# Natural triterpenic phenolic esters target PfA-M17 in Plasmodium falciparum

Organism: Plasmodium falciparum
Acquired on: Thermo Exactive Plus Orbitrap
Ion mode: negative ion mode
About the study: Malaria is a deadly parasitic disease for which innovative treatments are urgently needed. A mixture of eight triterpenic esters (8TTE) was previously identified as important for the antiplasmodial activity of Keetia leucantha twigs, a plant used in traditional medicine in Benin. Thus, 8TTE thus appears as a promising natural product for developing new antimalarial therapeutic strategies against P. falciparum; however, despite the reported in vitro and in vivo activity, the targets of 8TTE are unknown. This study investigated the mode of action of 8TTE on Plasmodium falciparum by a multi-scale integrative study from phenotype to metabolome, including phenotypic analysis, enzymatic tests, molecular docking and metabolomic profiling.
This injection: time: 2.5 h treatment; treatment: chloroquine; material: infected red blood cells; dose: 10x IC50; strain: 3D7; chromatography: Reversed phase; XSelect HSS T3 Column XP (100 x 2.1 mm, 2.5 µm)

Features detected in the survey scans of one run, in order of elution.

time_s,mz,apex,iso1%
1028,497.394,6.6e5,30
1029,285.253,1.2e6,17
1029,345.274,6.3e5,-
1029,284.186,2.9e6,16
1030,483.414,9.4e5,31
1030,413.336,5.4e5,26
1031,332.260,9.7e5,19
1032,302.159,6.5e5,16
1032,256.154,1.3e6,16
1032,344.242,5.8e5,18
1033,284.258,1.0e6,17
1034,445.697,7.1e5,49
1036,258.133,3.4e6,13
1037,258.169,8.6e5,15
1037,415.316,3.9e5,29
1037,355.295,7.5e5,24
1037,591.347,4.4e5,29
1039,332.206,2.8e6,17
1039,368.183,9.7e5,17
1041,278.175,2.1e6,17
1041,338.196,1.1e6,20
1041,545.342,9.9e5,26
1041,271.238,7.5e5,16
1041,351.264,6.1e5,-
1043,491.310,6.1e5,36
1043,425.300,3.9e5,24
1043,397.305,4.0e6,23
1043,353.279,2.7e6,23
1043,337.284,4.8e5,24
1043,499.300,3.8e5,24
1044,353.047,3.7e6,21
1044,566.414,3.7e5,30
1044,425.264,1.7e6,24
1044,459.305,9.8e5,27
1045,552.435,1.7e6,33
1045,441.295,1.3e6,26
1045,512.368,1.1e6,29
1046,399.321,3.6e6,25
1046,359.253,3.0e6,20
1046,339.300,1.3e6,23
1046,427.315,7.2e5,25
1046,299.232,5.0e5,17
1046,457.290,7.8e5,24
1046,428.311,6.1e5,24
1047,274.201,3.8e6,15
1047,422.300,1.0e6,22
1047,296.185,1.0e6,16
1047,375.276,5.5e5,22
1047,302.232,4.3e5,20
1048,356.206,4.8e5,19
1048,282.170,4.1e5,17
1048,485.430,7.0e5,31
1049,499.409,3.4e6,31
1049,429.367,8.3e5,30
1049,480.415,5.4e5,30
1049,316.211,2.7e6,18
1049,332.260,2.0e6,17
1049,457.399,5.8e5,30
1049,331.263,4.2e5,-
1049,264.136,3.8e5,-
1050,260.149,1.5e6,12
1050,266.211,7.2e5,17
1051,624.529,7.2e5,40
1051,262.164,6.9e5,-
1051,497.394,5.2e5,27
1052,566.451,1.3e6,41
1052,436.316,3.4e6,25
1052,277.021,1.4e6,-
1052,526.383,1.2e6,30
1052,434.300,5.9e5,26
1052,523.336,4.2e5,38
1053,441.331,2.1e6,25
1053,282.242,1.2e6,18
1053,355.258,1.1e6,20
1053,541.347,6.9e5,26
1053,522.389,4.8e5,32
1053,473.321,3.5e6,26
1053,385.269,2.8e6,22
1053,400.232,9.4e5,20
1053,287.164,7.2e5,-
1053,485.321,4.3e5,26
1054,288.161,3.3e6,-
1054,350.919,2.5e6,3
1054,308.146,1.7e6,18
1054,475.276,1.6e6,25
1054,332.168,1.2e6,13
1054,424.089,1.1e6,15
1054,316.175,1.1e6,19
1054,483.305,8.1e5,27
1054,262.120,7.7e5,16
1054,372.901,7.2e5,-
1054,331.171,6.4e5,-
1054,386.253,6.3e5,26
1054,402.248,5.9e5,19
1054,413.355,5.6e5,-
1054,502.176,5.2e5,-
1054,466.326,4.4e5,32
1055,459.305,2.6e6,28
1055,314.196,2.0e6,18
1055,276.028,1.4e6,-
1055,525.352,8.1e5,26
1055,278.115,7.9e5,14
1055,454.326,5.9e5,-
1055,564.435,5.4e5,42
1055,304.175,4.2e5,-
1055,452.311,6.9e5,-
1055,302.159,6.8e5,16
1055,471.341,6.5e5,-
1055,250.180,6.3e5,17
1055,511.336,5.2e5,-
1055,293.178,4.9e5,-
1056,272.185,4.0e6,-
1056,527.404,3.8e6,30
1056,306.191,2.1e6,-
1056,439.279,2.0e6,23
1056,284.185,2.7e6,17
1056,543.399,7.3e5,34
1056,522.352,5.3e5,29
1057,457.326,1.7e6,27
1059,439.316,3.0e6,27
1059,300.180,7.2e5,17
1059,258.170,9.5e5,14
1059,423.285,6.0e5,25
1060,471.305,2.6e6,27
1060,300.217,1.1e6,16
1060,545.415,6.6e5,31
1060,310.237,4.9e5,23
1061,507.341,1.7e6,30
1061,296.258,4.6e5,20
1061,280.131,4.4e5,-
1061,294.242,4.3e5,19
1063,316.167,3.8e5,18
1063,353.279,2.4e6,21
1063,573.409,1.5e6,32
1063,368.242,6.3e5,22
1063,262.180,5.3e5,19
1064,432.258,8.0e5,22
1064,485.285,5.6e5,28
1064,501.316,4.7e5,26
1064,446.238,4.4e5,21
1064,626.435,4.1e5,31
1064,504.279,3.8e5,22
1064,308.125,3.3e6,14
1064,502.347,5.3e5,30
1065,332.170,1.7e6,16
1065,264.159,9.6e5,17
1065,271.154,8.1e5,19
1065,253.154,7.9e5,15
1065,469.362,5.9e5,28
1065,324.180,6.2e5,21
1066,358.258,6.7e5,21
1066,444.295,5.1e5,26
1067,400.232,1.5e6,23
1067,340.247,7.9e5,21
1067,499.373,4.3e5,28
1068,356.243,1.2e6,22
1068,408.274,8.7e5,25
1068,515.295,4.5e5,27
1068,537.352,4.3e5,32
1068,411.321,1.2e6,24
1068,510.389,6.8e5,-
1068,374.253,4.3e5,21
1069,282.206,1.6e6,18
1070,360.237,1.2e6,21
1070,319.214,4.3e5,-
1071,459.306,8.3e5,27
1071,283.238,6.4e5,18
1072,282.242,1.4e6,22
1072,268.154,1.1e6,14
1073,573.409,1.7e6,34
1073,284.186,1.7e6,15
1073,320.206,6.7e5,-
1073,581.450,6.6e5,32
1073,395.289,5.5e5,27
1073,533.414,2.2e6,29
1073,584.498,1.2e6,31
1073,547.430,1.0e6,29
1073,362.270,6.5e5,17
1073,406.277,6.4e5,-
1073,530.404,6.2e5,24
1073,545.414,5.1e5,32
1073,459.378,4.7e5,-
1073,327.263,3.8e5,-
1074,601.513,1.1e6,34
1074,301.211,9.6e5,18
1074,289.164,1.3e6,16
1075,557.414,2.5e6,32
1075,353.279,1.5e6,22
1076,344.206,8.9e5,20
1076,517.419,4.2e6,33
1076,514.409,1.8e6,32
1076,529.419,1.7e6,34
1076,585.518,1.6e6,44
1076,270.133,1.2e6,20
1076,526.456,7.1e5,31
1076,599.461,5.9e5,30
1076,510.425,4.4e5,40
1077,270.206,1.2e6,-
1077,568.503,1.2e6,30
1077,528.435,8.2e5,30
